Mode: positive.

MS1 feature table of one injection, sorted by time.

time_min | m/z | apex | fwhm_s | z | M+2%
10.59 | 421.208 | 6.7e3 | 2 | - | -
10.59 | 447.905 | 5.1e3 | 2 | - | -
10.59 | 218.148 | 4.8e3 | 2 | - | -
10.59 | 204.124 | 3.2e3 | 15 | - | -
10.59 | 605.442 | 2.8e3 | 3 | - | -
10.59 | 515.888 | 2.3e3 | 2 | - | -
10.59 | 62.930 | 2.3e3 | 2 | - | -
10.59 | 576.411 | 1.3e4 | 2 | - | -
10.59 | 148.087 | 1.1e4 | 3 | - | -
10.59 | 620.437 | 1.0e4 | 1 | - | -
10.59 | 523.856 | 9.2e3 | 6 | 1 | -
10.59 | 854.564 | 9.0e3 | 2 | - | -
10.59 | 189.113 | 7.9e3 | 3 | - | -
10.59 | 206.139 | 6.1e3 | 1 | - | -
10.59 | 207.124 | 5.1e3 | 2 | - | -
10.59 | 190.107 | 4.1e3 | 17 | - | -
10.59 | 254.138 | 4.1e3 | 3 | - | -
10.59 | 90.976 | 3.0e3 | 3 | - | -
10.60 | 393.209 | 1.9e4 | 1 | - | -
10.60 | 721.477 | 1.7e4 | 2 | 1 | -
10.60 | 844.528 | 1.5e4 | 2 | - | -
10.60 | 818.601 | 1.5e4 | 2 | - | -
10.60 | 163.096 | 1.0e4 | 6 | - | -
10.60 | 820.615 | 9.6e3 | 2 | - | -
10.60 | 723.492 | 8.4e3 | 2 | - | -
10.60 | 184.984 | 7.8e3 | 7 | - | -
10.60 | 306.895 | 7.6e3 | 2 | - | -
10.60 | 738.534 | 6.3e3 | 2 | - | -
10.60 | 327.200 | 6.3e3 | 4 | - | -
10.60 | 213.111 | 4.7e3 | 1 | - | -
10.60 | 846.633 | 3.8e3 | 1 | - | -
10.60 | 385.901 | 1.5e4 | 1 | - | -
10.60 | 777.549 | 1.3e4 | 1 | - | -
10.60 | 492.810 | 1.2e4 | 1 | - | -
10.60 | 716.554 | 9.9e3 | 2 | - | -
10.60 | 240.965 | 9.2e3 | 2 | - | -
10.60 | 856.577 | 8.7e3 | 2 | - | -
10.60 | 767.551 | 8.0e3 | 2 | - | -
10.60 | 860.619 | 7.2e3 | 1 | - | -
10.60 | 894.537 | 6.3e3 | 1 | - | -
10.60 | 753.543 | 6.3e3 | 2 | - | -
10.60 | 862.622 | 6.1e3 | 2 | - | -
10.60 | 544.337 | 4.7e3 | 2 | - | -
10.61 | 752.555 | 1.9e4 | 2 | - | -
10.61 | 594.485 | 1.9e4 | 2 | - | -
10.61 | 371.263 | 1.8e4 | 2 | 2 | -
10.61 | 405.790 | 1.7e4 | 2 | 2 | -
10.61 | 763.608 | 1.6e4 | 2 | - | -
10.61 | 464.747 | 1.6e4 | 2 | - | -
10.61 | 386.761 | 1.5e4 | 2 | - | -
10.61 | 410.762 | 1.5e4 | 2 | 2 | -
10.61 | 257.939 | 1.4e4 | 2 | - | -
10.61 | 426.795 | 1.4e4 | 2 | - | -
10.61 | 745.559 | 1.4e4 | 1 | - | -
10.61 | 750.539 | 1.3e4 | 2 | 1 | -
10.61 | 424.776 | 1.3e4 | 2 | - | -
10.61 | 689.558 | 1.3e4 | 2 | - | -
10.61 | 490.813 | 1.1e4 | 2 | - | -
10.61 | 331.844 | 1.1e4 | 2 | - | -
10.61 | 422.762 | 1.1e4 | 2 | - | -
10.61 | 372.269 | 1.1e4 | 3 | - | -
10.61 | 142.983 | 1.0e4 | 2 | - | -
10.61 | 731.596 | 1.0e4 | 1 | - | -
10.61 | 321.210 | 1.0e4 | 2 | - | -
10.61 | 824.645 | 9.8e3 | 2 | - | -
10.61 | 461.805 | 9.6e3 | 1 | - | -
10.61 | 425.310 | 9.0e3 | 2 | - | -
10.61 | 425.784 | 8.9e3 | 2 | - | -
10.61 | 216.950 | 8.9e3 | 2 | - | -
10.61 | 343.194 | 8.4e3 | 2 | - | -
10.61 | 370.749 | 8.1e3 | 2 | - | -
10.61 | 395.759 | 8.1e3 | 2 | - | -
10.61 | 291.887 | 7.9e3 | 3 | - | -
10.61 | 473.231 | 7.6e3 | 2 | - | -
10.61 | 404.785 | 7.5e3 | 2 | - | -
10.61 | 199.950 | 7.2e3 | 2 | - | -
10.61 | 364.258 | 7.0e3 | 2 | - | -
10.61 | 339.288 | 6.9e3 | 3 | - | -
10.61 | 868.522 | 6.8e3 | 3 | - | -
10.61 | 381.741 | 6.2e3 | 2 | - | -
10.61 | 360.220 | 6.1e3 | 2 | - | -
10.61 | 599.506 | 6.1e3 | 3 | - | -
10.61 | 476.746 | 6.1e3 | 1 | - | -
10.61 | 361.270 | 5.8e3 | 2 | - | -
10.61 | 423.768 | 5.5e3 | 2 | - | -
10.61 | 690.548 | 5.3e3 | 2 | - | -
10.61 | 385.279 | 5.2e3 | 1 | - | -
10.61 | 383.756 | 5.2e3 | 2 | - | -
10.61 | 736.586 | 5.2e3 | 2 | - | -
10.61 | 396.765 | 5.0e3 | 1 | - | -
10.61 | 349.819 | 4.9e3 | 2 | - | -
10.61 | 435.307 | 4.8e3 | 1 | - | -
10.61 | 455.752 | 4.3e3 | 2 | - | -
10.61 | 464.351 | 3.9e3 | 2 | - | -
10.61 | 925.501 | 3.8e3 | 1 | - | -
10.61 | 380.271 | 3.7e3 | 2 | - | -
10.61 | 526.330 | 2.7e3 | 2 | - | -
10.61 | 605.551 | 1.8e4 | 2 | 1 | -
10.61 | 627.534 | 1.7e4 | 3 | 1 | -
10.61 | 143.981 | 1.5e4 | 2 | - | -
